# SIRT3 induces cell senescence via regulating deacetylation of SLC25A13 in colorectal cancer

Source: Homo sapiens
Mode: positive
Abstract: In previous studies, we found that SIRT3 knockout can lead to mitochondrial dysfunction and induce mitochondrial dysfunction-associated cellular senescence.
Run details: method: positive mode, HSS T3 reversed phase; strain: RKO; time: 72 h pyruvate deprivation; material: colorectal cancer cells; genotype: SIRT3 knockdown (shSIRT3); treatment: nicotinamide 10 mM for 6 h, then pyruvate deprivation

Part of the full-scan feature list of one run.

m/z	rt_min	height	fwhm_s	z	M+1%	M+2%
283.987	1.66	4.8e5	16	-	-	-
378.822	1.66	3.9e5	13	-	-	-
190.971	1.67	8.7e5	14	-	-	-
204.055	1.67	5.5e5	14	-	-	-
311.981	1.67	4.1e5	13	-	-	-
262.905	1.69	5.4e6	14	-	-	-
382.864	1.69	1.8e6	13	-	-	-
278.879	1.69	8.2e5	13	-	-	-
502.822	1.69	5.0e5	10	-	-	-
212.952	1.69	4.7e5	12	-	-	-
283.966	1.69	4.2e5	16	-	-	-
143.033	1.70	2.1e6	19	-	-	-
196.960	1.70	6.1e5	16	-	-	-
323.010	1.70	4.0e5	16	-	-	-
240.924	1.71	1.3e6	13	-	-	-
404.845	1.71	6.3e5	13	-	-	-
192.010	1.71	5.8e5	29	-	-	-
100.988	1.71	5.1e5	22	-	-	-
360.882	1.71	5.1e5	10	-	-	-
173.020	1.73	5.9e5	22	-	-	-
155.106	1.73	4.1e5	30	-	-	-
113.023	1.74	9.3e5	22	-	-	-
113.059	1.74	6.6e5	24	-	-	-
168.989	1.74	4.7e5	10	-	-	-
313.028	1.76	4.1e5	22	-	-	-
332.073	1.76	3.7e5	22	-	-	-
338.063	1.77	6.5e5	19	-	-	-
378.059	1.77	4.4e5	11	-	-	-
246.107	1.77	4.3e5	7	-	-	-
263.145	1.79	6.7e5	7	-	-	-
175.035	1.79	4.9e5	32	-	-	-
200.974	1.79	3.9e5	4	-	-	-
112.039	1.80	7.3e5	33	-	-	-
242.112	1.80	6.2e5	12	-	-	-
192.974	1.80	5.1e5	13	-	-	-
178.992	1.82	1.4e6	7	-	-	-
139.075	1.82	3.7e5	37	-	-	-
157.010	1.83	1.9e6	5	-	-	-
283.125	1.83	1.6e6	17	-	-	-
203.222	1.83	4.9e5	35	-	-	-
298.950	1.83	3.7e5	9	-	-	-
346.038	1.84	1.6e6	4	-	-	-
267.118	1.84	4.7e5	12	-	-	-
118.081	1.84	4.5e5	9	-	-	-
143.106	1.84	4.3e5	32	-	-	-
222.096	1.84	3.7e5	24	-	-	-
132.071	1.84	3.6e5	11	-	-	-
324.057	1.86	3.2e6	7	1	9	-
254.974	1.86	1.2e6	15	-	-	-
293.996	1.86	6.8e5	26	-	-	-
413.587	1.86	5.1e5	19	-	-	-
143.070	1.86	4.2e5	38	-	-	-
186.999	1.87	1.3e6	22	-	-	-
196.020	1.87	1.2e6	20	-	-	-
310.111	1.87	6.5e5	24	-	-	-
152.050	1.87	5.6e5	7	-	-	-
140.994	1.87	5.2e5	28	-	-	-
384.965	1.87	5.2e5	18	-	-	-
335.062	1.87	5.0e5	5	-	-	-
118.081	1.87	4.0e5	10	-	-	-
431.070	1.87	3.9e5	4	-	-	-
825.161	1.87	3.7e5	15	-	-	-
126.091	1.87	3.6e5	22	-	-	-
157.085	1.87	3.6e5	28	-	-	-
153.059	1.89	5.0e6	11	-	-	-
362.983	1.89	1.5e6	19	-	-	-
341.001	1.89	1.0e6	18	-	-	-
95.060	1.89	4.1e5	41	-	-	-
269.073	1.89	3.5e5	22	-	-	-
124.039	1.90	2.1e6	6	-	-	-
135.002	1.90	2.0e6	16	-	-	-
322.991	1.90	9.0e5	20	-	-	-
256.262	1.90	4.1e5	15	-	-	-
148.096	1.92	8.2e5	18	-	-	-
249.107	1.92	4.1e5	5	-	-	-
269.134	1.93	1.1e6	7	-	-	-
124.058	1.93	5.8e5	27	-	-	-
119.083	1.93	5.4e5	5	-	-	-
336.046	1.94	3.0e6	7	1	13	-
188.034	1.94	1.7e6	11	-	-	-
123.044	1.94	7.9e5	64	-	-	-
196.099	1.94	5.2e5	8	-	-	-
229.117	1.94	5.0e5	6	-	-	-
210.016	1.94	4.4e5	9	-	-	-
358.028	1.96	5.9e5	7	-	-	-
245.112	1.96	3.8e5	4	-	-	-
264.052	1.96	3.7e5	5	-	-	-
88.039	1.97	7.7e5	47	-	-	-
194.021	1.97	7.4e5	10	-	-	-
128.950	1.97	5.6e5	19	-	-	-
126.054	1.99	2.0e6	9	-	-	-
194.047	1.99	9.1e5	6	-	-	-
195.122	1.99	4.0e5	39	-	-	-
388.107	1.99	3.8e5	21	-	-	-
101.003	2.00	4.0e6	9	-	-	-
130.086	2.00	2.0e6	406	-	-	-
162.075	2.00	1.7e6	14	-	-	-
159.064	2.00	3.6e5	26	-	-	-
191.048	2.02	1.3e6	7	-	-	-
228.062	2.02	1.2e6	6	-	-	-
652.048	2.02	5.6e5	13	-	-	-
167.056	2.02	5.4e5	35	-	-	-
261.154	2.02	3.8e5	8	-	-	-
413.085	2.03	2.0e6	21	1	15	-
630.067	2.03	7.9e5	16	-	-	-
173.091	2.03	4.7e5	7	-	-	-
103.039	2.04	3.3e6	95	-	-	-
330.093	2.04	1.3e6	10	-	-	-
141.065	2.04	1.1e6	7	-	-	-
151.074	2.04	1.1e6	5	-	-	-
113.023	2.04	9.6e5	34	-	-	-
113.059	2.04	8.6e5	22	-	-	-
140.070	2.04	7.7e5	43	-	-	-
112.039	2.04	7.2e5	17	-	-	-
115.075	2.04	6.4e5	53	-	-	-
277.102	2.04	6.2e5	4	-	-	-
125.023	2.04	5.3e5	36	-	-	-
156.101	2.04	3.9e5	25	-	-	-
81.070	2.06	5.2e6	35	-	-	-
217.067	2.06	1.8e6	9	-	-	-
608.085	2.06	1.2e6	15	1	21	-
192.032	2.06	8.5e5	6	-	-	-
246.107	2.06	5.6e5	9	-	-	-
221.153	2.06	5.4e5	37	-	-	-
146.026	2.06	3.9e5	6	-	-	-
219.173	2.06	3.8e5	17	-	-	-
84.045	2.07	6.0e6	9	-	-	-
160.132	2.07	1.6e6	7	-	-	-
83.049	2.07	6.5e5	34	-	-	-
119.085	2.07	5.7e5	21	-	-	-
161.960	2.07	4.3e5	15	-	-	-
157.122	2.07	3.8e5	14	-	-	-
166.086	2.07	3.6e5	34	-	-	-
85.029	2.09	3.4e6	74	-	-	-
167.092	2.09	2.9e6	5	-	-	-
207.965	2.09	1.2e6	14	-	-	-
108.044	2.09	1.1e6	43	-	-	-
347.023	2.09	6.7e5	11	-	-	-
193.001	2.09	6.4e5	12	-	-	-
108.958	2.09	4.8e5	10	-	-	-
222.111	2.09	4.6e5	14	-	-	-
113.096	2.09	4.6e5	9	-	-	-
136.075	2.09	4.6e5	51	-	-	-
111.080	2.09	4.4e5	36	-	-	-
373.604	2.09	4.3e5	10	-	-	-
141.054	2.09	3.9e5	40	-	-	-
205.986	2.09	3.6e5	13	-	-	-
155.081	2.10	8.1e5	5	-	-	-
179.971	2.10	4.8e5	10	-	-	-
279.986	2.10	4.6e5	11	-	-	-
151.976	2.10	4.3e5	8	-	-	-
339.083	2.10	4.2e5	13	-	-	-
160.060	2.10	3.9e5	28	-	-	-
331.957	2.10	3.5e5	9	-	-	-
219.096	2.10	3.5e5	6	-	-	-
146.092	2.12	1.9e6	4	-	-	-
283.262	2.12	1.5e6	383	-	-	-
223.033	2.12	1.0e6	10	-	-	-
192.086	2.12	9.5e5	7	-	-	-
201.051	2.12	9.4e5	14	-	-	-
206.065	2.12	9.2e5	14	-	-	-
190.963	2.12	8.6e5	9	-	-	-
118.050	2.12	7.2e5	35	-	-	-
251.991	2.12	6.0e5	10	-	-	-
164.091	2.12	5.0e5	10	-	-	-
216.086	2.12	4.0e5	10	-	-	-
152.061	2.13	3.1e6	6	-	-	-
137.058	2.13	2.5e6	5	-	-	-
233.981	2.13	2.2e6	11	-	-	-
186.086	2.13	1.7e6	7	-	-	-
109.028	2.13	1.0e6	36	-	-	-
91.057	2.13	8.8e5	111	-	-	-
629.186	2.13	6.5e5	6	-	-	-
346.007	2.13	6.2e5	6	-	-	-
301.981	2.13	5.3e5	16	-	-	-
119.035	2.13	5.1e5	7	-	-	-
168.048	2.13	5.0e5	18	-	-	-
169.049	2.13	3.6e5	26	-	-	-
103.058	2.13	3.6e5	5	-	-	-
113.021	2.15	1.7e6	12	-	-	-
150.063	2.15	1.3e6	15	-	-	-
149.026	2.15	8.4e5	21	-	-	-
157.060	2.15	4.0e5	9	-	-	-
189.122	2.16	2.7e6	7	-	-	-
152.046	2.16	2.0e6	10	-	-	-
341.060	2.16	1.3e6	31	-	-	-
197.114	2.16	5.3e5	7	-	-	-
152.081	2.16	4.0e5	23	-	-	-
152.116	2.18	2.7e6	9	-	-	-
151.994	2.18	2.1e6	9	-	-	-
172.059	2.18	1.9e6	23	-	-	-
174.990	2.18	7.5e5	16	-	-	-
150.049	2.18	6.0e5	10	-	-	-
151.048	2.18	5.7e5	5	-	-	-
440.131	2.18	4.0e5	3	-	-	-
124.039	2.19	6.1e6	8	-	-	-
110.035	2.19	3.6e6	9	-	-	-
756.250	2.19	3.1e6	5	1	40	-
304.101	2.19	2.0e6	7	-	-	-
234.096	2.19	1.5e6	13	-	-	-
